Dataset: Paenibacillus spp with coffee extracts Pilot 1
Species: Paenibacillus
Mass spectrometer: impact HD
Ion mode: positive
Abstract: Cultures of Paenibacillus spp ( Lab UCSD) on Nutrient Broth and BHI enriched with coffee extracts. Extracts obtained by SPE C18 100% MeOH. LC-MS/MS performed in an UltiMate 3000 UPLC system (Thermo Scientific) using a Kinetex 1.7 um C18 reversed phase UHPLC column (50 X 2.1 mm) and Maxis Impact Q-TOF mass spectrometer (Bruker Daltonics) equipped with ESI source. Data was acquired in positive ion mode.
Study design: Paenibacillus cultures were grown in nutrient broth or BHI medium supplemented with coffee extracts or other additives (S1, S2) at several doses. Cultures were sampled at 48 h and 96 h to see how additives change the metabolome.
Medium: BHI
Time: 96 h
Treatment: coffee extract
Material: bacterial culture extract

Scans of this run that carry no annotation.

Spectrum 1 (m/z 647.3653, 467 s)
ions = [
    (104.9557, 6),
    (156.9599, 2),
    (172.9547, 2),
    (176.0420, 1),
    (184.8624, 2),
    (186.9707, 4),
    (196.9712, 1),
    (228.9657, 2),
    (240.9495, 2),
    (254.9623, 2),
    (268.9827, 2),
    (352.8235, 1),
    (585.5342, 2),
    (586.5559, 1),
    (608.4209, 15),
    (609.4278, 4),
    (644.5226, 2),
    (645.5513, 3),
    (647.3650, 100)
]

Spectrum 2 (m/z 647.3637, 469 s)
ions = [
    (104.9554, 26),
    (156.9594, 5),
    (172.9515, 14),
    (184.8628, 10),
    (186.9690, 17),
    (228.9617, 9),
    (254.9669, 13),
    (266.8733, 13),
    (268.9816, 6),
    (585.5263, 11),
    (608.4164, 68),
    (609.4222, 30),
    (610.4177, 6),
    (645.5485, 17),
    (647.3615, 100)
]

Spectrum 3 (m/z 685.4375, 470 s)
ions = [
    (104.9570, 1),
    (172.9549, 1),
    (186.9696, 1),
    (519.2590, 3),
    (520.2609, 1),
    (608.4225, 1),
    (647.3638, 1),
    (683.3430, 1),
    (685.4373, 100)
]

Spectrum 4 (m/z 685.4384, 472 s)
ions = [
    (104.9553, 1),
    (186.9685, 1),
    (268.9805, 1),
    (519.2542, 4),
    (520.2618, 1),
    (647.3687, 1),
    (685.4379, 100)
]

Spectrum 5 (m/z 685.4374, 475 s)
ions = [
    (104.9557, 1),
    (186.9694, 1),
    (519.2588, 2),
    (520.2599, 1),
    (647.3649, 1),
    (685.4368, 100)
]

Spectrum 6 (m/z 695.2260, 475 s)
ions = [
    (172.9502, 2),
    (186.1015, 2),
    (186.9705, 5),
    (196.9741, 2),
    (209.9183, 1),
    (228.9647, 4),
    (235.9674, 2),
    (254.9673, 3),
    (268.9801, 5),
    (360.9887, 1),
    (366.8004, 1),
    (371.2255, 2),
    (389.2390, 2),
    (409.2600, 1),
    (438.7812, 3),
    (473.9771, 1),
    (493.3256, 1),
    (496.3240, 3),
    (519.2585, 2),
    (525.3464, 4),
    (554.8713, 3),
    (583.3915, 2),
    (612.4120, 3),
    (612.9054, 1),
    (642.4315, 1),
    (692.6580, 2),
    (693.4484, 1),
    (695.2258, 100)
]

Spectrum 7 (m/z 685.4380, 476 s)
ions = [
    (104.9545, 1),
    (186.9706, 1),
    (519.2544, 2),
    (520.2639, 1),
    (685.4380, 100)
]

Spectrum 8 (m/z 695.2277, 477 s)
ions = [
    (104.9550, 3),
    (172.9525, 2),
    (186.9707, 5),
    (214.9457, 2),
    (228.9592, 2),
    (235.9679, 2),
    (254.9645, 2),
    (268.9792, 2),
    (371.2237, 1),
    (389.2431, 2),
    (415.9275, 2),
    (438.2820, 2),
    (438.7874, 2),
    (447.2903, 1),
    (467.3018, 1),
    (473.9759, 2),
    (525.8510, 2),
    (531.4847, 1),
    (554.3688, 2),
    (554.8711, 1),
    (563.3734, 2),
    (583.3906, 2),
    (612.4075, 2),
    (641.9352, 2),
    (670.4570, 2),
    (670.9553, 1),
    (691.4670, 1),
    (695.2262, 100)
]

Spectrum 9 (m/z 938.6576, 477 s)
ions = [
    (106.9282, 3),
    (117.0537, 5),
    (175.1062, 3),
    (254.9647, 5),
    (278.1682, 3),
    (438.2798, 4),
    (467.2975, 3),
    (496.3290, 3),
    (554.8687, 4),
    (612.4119, 4),
    (641.4344, 4),
    (699.4821, 4),
    (853.6038, 3),
    (893.5867, 3),
    (897.1056, 3),
    (918.9772, 29),
    (919.3202, 22),
    (919.6295, 13),
    (919.9717, 9),
    (920.3090, 10),
    (920.6474, 4),
    (937.0276, 3),
    (938.6572, 100)
]

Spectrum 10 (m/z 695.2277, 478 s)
ions = [
    (104.9546, 3),
    (176.0391, 2),
    (186.9702, 4),
    (221.9502, 2),
    (228.9652, 3),
    (254.9692, 3),
    (266.8733, 2),
    (268.9818, 5),
    (380.2401, 2),
    (415.9265, 2),
    (416.2735, 2),
    (435.2791, 2),
    (438.2813, 4),
    (496.3268, 2),
    (496.8342, 2),
    (505.3305, 2),
    (519.2598, 2),
    (525.3474, 2),
    (525.8540, 2),
    (531.4954, 2),
    (554.3781, 2),
    (583.3928, 2),
    (583.8969, 2),
    (612.4127, 4),
    (692.6615, 2),
    (693.3803, 2),
    (693.6162, 2),
    (695.2276, 100)
]

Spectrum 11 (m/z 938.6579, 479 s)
ions = [
    (186.9730, 5),
    (233.1619, 3),
    (254.9662, 6),
    (268.9783, 4),
    (278.1732, 5),
    (447.2831, 3),
    (467.8082, 3),
    (525.3535, 4),
    (525.8532, 3),
    (583.3921, 4),
    (641.9293, 4),
    (685.4354, 4),
    (686.4404, 3),
    (729.0000, 4),
    (815.5649, 4),
    (827.3149, 3),
    (880.5840, 3),
    (896.1021, 5),
    (896.3629, 5),
    (896.8582, 5),
    (918.3820, 3),
    (918.9750, 18),
    (919.3106, 33),
    (919.6442, 28),
    (919.9832, 10),
    (920.3305, 5),
    (937.1041, 3),
    (938.6584, 100)
]

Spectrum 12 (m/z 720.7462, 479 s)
ions = [
    (104.9539, 3),
    (186.0979, 2),
    (186.9710, 4),
    (214.9417, 2),
    (228.9677, 4),
    (240.9456, 3),
    (254.9667, 7),
    (268.9779, 7),
    (336.9777, 2),
    (380.7459, 2),
    (397.2604, 5),
    (438.2788, 2),
    (455.3030, 2),
    (467.3051, 3),
    (496.3197, 3),
    (525.3508, 3),
    (554.3755, 2),
    (612.4211, 3),
    (612.9052, 3),
    (613.4211, 2),
    (685.4374, 100),
    (686.4492, 3),
    (703.4521, 4),
    (709.4948, 8),
    (709.7426, 4),
    (718.5428, 2),
    (719.0754, 3),
    (720.7446, 43)
]

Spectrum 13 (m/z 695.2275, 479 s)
ions = [
    (172.9506, 1),
    (176.0371, 2),
    (186.9708, 6),
    (228.9638, 3),
    (235.9706, 2),
    (254.9647, 2),
    (268.9801, 5),
    (280.9810, 1),
    (380.2407, 2),
    (380.7384, 1),
    (409.2542, 2),
    (409.7666, 1),
    (438.2763, 1),
    (447.2878, 2),
    (467.3095, 2),
    (496.3296, 2),
    (519.2689, 1),
    (525.3543, 1),
    (525.8589, 2),
    (531.4828, 1),
    (554.3715, 2),
    (554.8718, 1),
    (555.3716, 1),
    (583.3860, 3),
    (670.4615, 2),
    (692.4536, 1),
    (692.8662, 2),
    (695.2275, 100)
]

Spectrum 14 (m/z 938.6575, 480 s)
ions = [
    (186.9688, 4),
    (228.9657, 5),
    (254.9623, 5),
    (268.9788, 6),
    (380.2415, 4),
    (380.7460, 4),
    (389.2425, 5),
    (438.2831, 4),
    (467.8057, 5),
    (496.8272, 10),
    (525.3475, 6),
    (554.3716, 6),
    (612.4123, 7),
    (641.4390, 4),
    (641.9456, 4),
    (670.4585, 5),
    (685.4399, 4),
    (783.5480, 4),
    (796.5596, 4),
    (880.6113, 5),
    (896.3748, 4),
    (918.9732, 35),
    (919.3127, 26),
    (919.6456, 36),
    (919.9788, 18),
    (920.3098, 8),
    (936.8531, 4),
    (938.6593, 100)
]

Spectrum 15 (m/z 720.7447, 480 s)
ions = [
    (104.9559, 3),
    (172.9514, 4),
    (186.9704, 7),
    (209.9224, 3),
    (235.9656, 3),
    (254.9632, 4),
    (268.9781, 7),
    (313.1843, 2),
    (397.2653, 3),
    (409.2572, 4),
    (453.9632, 2),
    (467.3015, 4),
    (496.3238, 3),
    (519.2595, 2),
    (554.3736, 2),
    (559.5100, 3),
    (605.3942, 2),
    (612.4130, 3),
    (679.4728, 3),
    (685.4396, 100),
    (686.4376, 3),
    (698.9764, 2),
    (709.2214, 3),
    (709.5041, 4),
    (709.7461, 5),
    (717.4913, 3),
    (718.8800, 3),
    (720.7453, 42)
]

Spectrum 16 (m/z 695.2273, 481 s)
ions = [
    (104.9575, 3),
    (176.0408, 2),
    (184.8642, 1),
    (186.9708, 6),
    (196.9697, 1),
    (221.9546, 1),
    (228.9640, 3),
    (254.9658, 3),
    (268.9855, 3),
    (342.7041, 1),
    (371.2260, 2),
    (380.2308, 2),
    (389.2396, 2),
    (415.9335, 1),
    (416.2707, 1),
    (435.2715, 1),
    (447.2864, 2),
    (467.3029, 3),
    (474.3100, 2),
    (496.3317, 1),
    (496.8256, 2),
    (525.3488, 3),
    (532.3600, 1),
    (554.3737, 2),
    (554.8699, 2),
    (583.3986, 4),
    (679.4586, 2),
    (695.2248, 100)
]

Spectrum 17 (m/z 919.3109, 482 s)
ions = [
    (104.9551, 3),
    (157.0747, 3),
    (175.1057, 3),
    (186.9718, 4),
    (254.9651, 8),
    (268.9814, 2),
    (380.2372, 3),
    (389.2433, 3),
    (409.2606, 3),
    (438.2822, 3),
    (447.2825, 2),
    (467.3111, 3),
    (496.3333, 4),
    (554.3673, 4),
    (554.8770, 3),
    (612.4099, 3),
    (621.4225, 2),
    (641.4340, 4),
    (670.4626, 3),
    (670.9650, 3),
    (757.5269, 4),
    (856.5914, 2),
    (860.6028, 2),
    (860.9404, 5),
    (861.6010, 3),
    (886.5905, 2),
    (916.2019, 2),
    (919.3104, 100)
]

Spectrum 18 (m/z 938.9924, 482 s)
ions = [
    (157.0753, 3),
    (186.9686, 4),
    (228.9644, 6),
    (254.9645, 4),
    (268.9798, 3),
    (313.1827, 3),
    (380.2365, 3),
    (409.2599, 3),
    (438.2779, 6),
    (467.2968, 4),
    (496.3288, 8),
    (525.3564, 5),
    (583.8974, 4),
    (612.4199, 3),
    (685.4397, 6),
    (699.4797, 5),
    (721.2491, 3),
    (731.4995, 3),
    (918.9801, 24),
    (919.3086, 36),
    (919.6490, 39),
    (919.9016, 3),
    (919.9763, 15),
    (920.3248, 8),
    (920.6445, 3),
    (938.9929, 100)
]

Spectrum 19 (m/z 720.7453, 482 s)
ions = [
    (104.9541, 3),
    (172.9529, 3),
    (176.0366, 2),
    (186.9702, 6),
    (228.9648, 4),
    (254.9635, 2),
    (266.8748, 2),
    (268.9808, 6),
    (397.2675, 4),
    (435.2778, 2),
    (467.3019, 6),
    (489.3158, 2),
    (496.3279, 4),
    (525.3489, 3),
    (525.8483, 2),
    (554.3680, 2),
    (583.3877, 3),
    (583.8901, 4),
    (641.4413, 3),
    (671.9628, 2),
    (685.4394, 100),
    (686.4394, 5),
    (717.0031, 2),
    (720.7438, 44)
]

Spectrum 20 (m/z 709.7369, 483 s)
ions = [
    (104.9541, 2),
    (186.9721, 2),
    (228.9615, 3),
    (254.9665, 2),
    (268.9784, 2),
    (351.2088, 2),
    (409.2575, 3),
    (438.2814, 3),
    (438.7827, 2),
    (467.3110, 2),
    (495.2613, 4),
    (525.3403, 2),
    (551.3260, 6),
    (552.3224, 2),
    (554.3669, 3),
    (607.3910, 6),
    (608.4003, 3),
    (612.9159, 2),
    (663.4576, 7),
    (664.4557, 3),
    (665.4627, 2),
    (694.9725, 10),
    (695.2265, 15),
    (695.4757, 7),
    (695.7279, 6),
    (695.9783, 2),
    (706.2324, 4),
    (709.7363, 100)
]

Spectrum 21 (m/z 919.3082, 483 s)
ions = [
    (99.0430, 3),
    (157.0915, 3),
    (172.9561, 3),
    (186.9699, 8),
    (196.9683, 3),
    (214.9459, 2),
    (247.8103, 2),
    (254.9607, 5),
    (268.9781, 4),
    (273.1724, 3),
    (351.2129, 3),
    (380.7408, 2),
    (409.2575, 3),
    (438.2823, 2),
    (467.3068, 2),
    (496.3300, 2),
    (496.8174, 3),
    (524.3497, 3),
    (554.8667, 3),
    (641.9215, 2),
    (670.9516, 3),
    (737.5057, 3),
    (795.5447, 4),
    (860.9265, 3),
    (861.2626, 9),
    (861.6011, 3),
    (870.5767, 2),
    (919.3073, 100)
]

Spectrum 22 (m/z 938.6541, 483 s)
ions = [
    (157.0903, 3),
    (186.0973, 4),
    (228.9634, 3),
    (254.9639, 8),
    (268.9803, 5),
    (389.2450, 3),
    (409.2554, 3),
    (438.8054, 3),
    (467.3033, 6),
    (467.7960, 3),
    (496.8327, 6),
    (525.8468, 3),
    (583.3856, 5),
    (641.4414, 4),
    (670.4610, 3),
    (685.4372, 3),
    (699.4740, 3),
    (815.8268, 3),
    (880.6114, 3),
    (896.6120, 3),
    (915.8365, 3),
    (918.9819, 18),
    (919.3070, 24),
    (919.6409, 29),
    (919.9778, 7),
    (920.3104, 8),
    (920.9901, 3),
    (938.6555, 100)
]

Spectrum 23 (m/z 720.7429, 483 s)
ions = [
    (104.9558, 2),
    (172.9489, 3),
    (186.9730, 7),
    (228.9615, 5),
    (233.1527, 3),
    (254.9611, 3),
    (268.9796, 4),
    (348.8817, 2),
    (351.2074, 3),
    (408.2525, 2),
    (408.7573, 2),
    (409.2556, 4),
    (418.9804, 3),
    (435.2812, 4),
    (455.2904, 2),
    (496.3287, 3),
    (496.8235, 3),
    (519.2532, 3),
    (525.3503, 4),
    (554.3705, 3),
    (612.4095, 3),
    (641.4338, 3),
    (663.4413, 3),
    (670.4555, 3),
    (685.4370, 100),
    (709.4844, 4),
    (717.2399, 2),
    (720.7426, 53)
]

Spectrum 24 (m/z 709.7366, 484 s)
ions = [
    (186.9698, 3),
    (228.9651, 2),
    (254.9621, 2),
    (268.9794, 2),
    (380.2372, 1),
    (409.2549, 1),
    (409.7571, 1),
    (438.2789, 1),
    (447.2846, 1),
    (467.2996, 1),
    (495.2669, 4),
    (496.3178, 1),
    (551.3256, 5),
    (552.3282, 2),
    (607.3880, 8),
    (608.3919, 4),
    (612.4133, 1),
    (663.4533, 8),
    (664.4639, 2),
    (694.9760, 6),
    (695.2240, 9),
    (695.4765, 8),
    (695.7319, 4),
    (695.9780, 2),
    (706.2324, 2),
    (706.4840, 2),
    (706.7253, 1),
    (709.7365, 100)
]

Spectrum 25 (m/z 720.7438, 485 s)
ions = [
    (64.9334, 2),
    (104.9548, 6),
    (175.0058, 4),
    (176.0376, 3),
    (186.9713, 7),
    (209.9229, 4),
    (228.9591, 3),
    (254.9648, 4),
    (268.9811, 3),
    (371.2233, 3),
    (397.2690, 5),
    (438.2803, 4),
    (467.3002, 4),
    (467.8007, 3),
    (469.2968, 2),
    (489.8222, 2),
    (496.3217, 3),
    (525.3536, 2),
    (554.3627, 2),
    (583.3940, 4),
    (641.4355, 3),
    (685.4357, 100),
    (699.9662, 3),
    (703.4427, 3),
    (709.4816, 5),
    (709.7365, 5),
    (717.2310, 4),
    (720.7409, 43)
]

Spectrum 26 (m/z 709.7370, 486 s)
ions = [
    (104.9563, 2),
    (254.9641, 2),
    (268.9814, 2),
    (380.2337, 1),
    (447.2900, 2),
    (467.3034, 3),
    (473.9808, 2),
    (495.2657, 3),
    (496.3264, 2),
    (513.0098, 2),
    (525.3527, 2),
    (551.3293, 6),
    (552.3281, 2),
    (554.3652, 2),
    (583.3925, 2),
    (607.3897, 6),
    (608.3951, 4),
    (641.4420, 2),
    (663.4593, 7),
    (664.4598, 3),
    (670.4464, 2),
    (694.9784, 7),
    (695.2255, 10),
    (695.4789, 6),
    (695.7280, 5),
    (695.9777, 2),
    (706.7354, 2),
    (709.7372, 100)
]

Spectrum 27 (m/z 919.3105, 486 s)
ions = [
    (104.9558, 6),
    (117.0559, 3),
    (186.9705, 8),
    (254.9670, 8),
    (268.9818, 3),
    (408.2502, 3),
    (409.2583, 3),
    (438.2848, 3),
    (467.3099, 4),
    (496.3243, 3),
    (583.3892, 3),
    (583.8872, 3),
    (612.4097, 6),
    (670.4588, 3),
    (670.9532, 3),
    (728.5060, 2),
    (757.5396, 3),
    (779.5389, 2),
    (815.5762, 3),
    (838.0674, 3),
    (860.0862, 3),
    (860.9268, 4),
    (861.6028, 3),
    (861.9399, 5),
    (862.2828, 2),
    (874.3547, 3),
    (875.8220, 3),
    (919.3126, 100)
]

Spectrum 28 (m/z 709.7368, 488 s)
ions = [
    (186.9709, 4),
    (380.2325, 2),
    (409.2568, 3),
    (438.2782, 1),
    (447.2892, 1),
    (458.2974, 1),
    (467.3045, 2),
    (467.8069, 1),
    (495.2641, 3),
    (525.3469, 2),
    (551.3231, 6),
    (552.3255, 1),
    (554.3653, 2),
    (607.3891, 6),
    (608.3901, 3),
    (612.4141, 2),
    (612.9109, 1),
    (663.4532, 6),
    (664.4562, 3),
    (670.4550, 1),
    (694.9739, 8),
    (695.2271, 9),
    (695.4738, 6),
    (695.7298, 2),
    (699.4804, 1),
    (706.4813, 2),
    (706.7299, 1),
    (709.7366, 100)
]

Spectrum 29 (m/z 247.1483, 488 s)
ions = [
    (65.9898, 4),
    (104.9545, 4),
    (107.0233, 6),
    (124.0533, 100),
    (148.0578, 23),
    (165.0871, 13),
    (166.9825, 6),
    (184.8635, 4)
]

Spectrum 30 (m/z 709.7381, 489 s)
ions = [
    (104.9553, 1),
    (175.1064, 2),
    (186.9681, 2),
    (196.9714, 1),
    (268.9805, 2),
    (380.2342, 2),
    (409.2617, 1),
    (415.9312, 2),
    (435.2870, 1),
    (467.3041, 1),
    (495.2633, 2),
    (525.3494, 2),
    (551.3274, 7),
    (552.3233, 2),
    (554.3727, 2),
    (554.8682, 2),
    (584.3983, 1),
    (607.3911, 6),
    (608.3901, 2),
    (663.4553, 7),
    (664.4568, 4),
    (694.9736, 6),
    (695.2252, 8),
    (695.4744, 7),
    (695.7216, 3),
    (695.9801, 2),
    (706.4848, 2),
    (709.7375, 100)
]
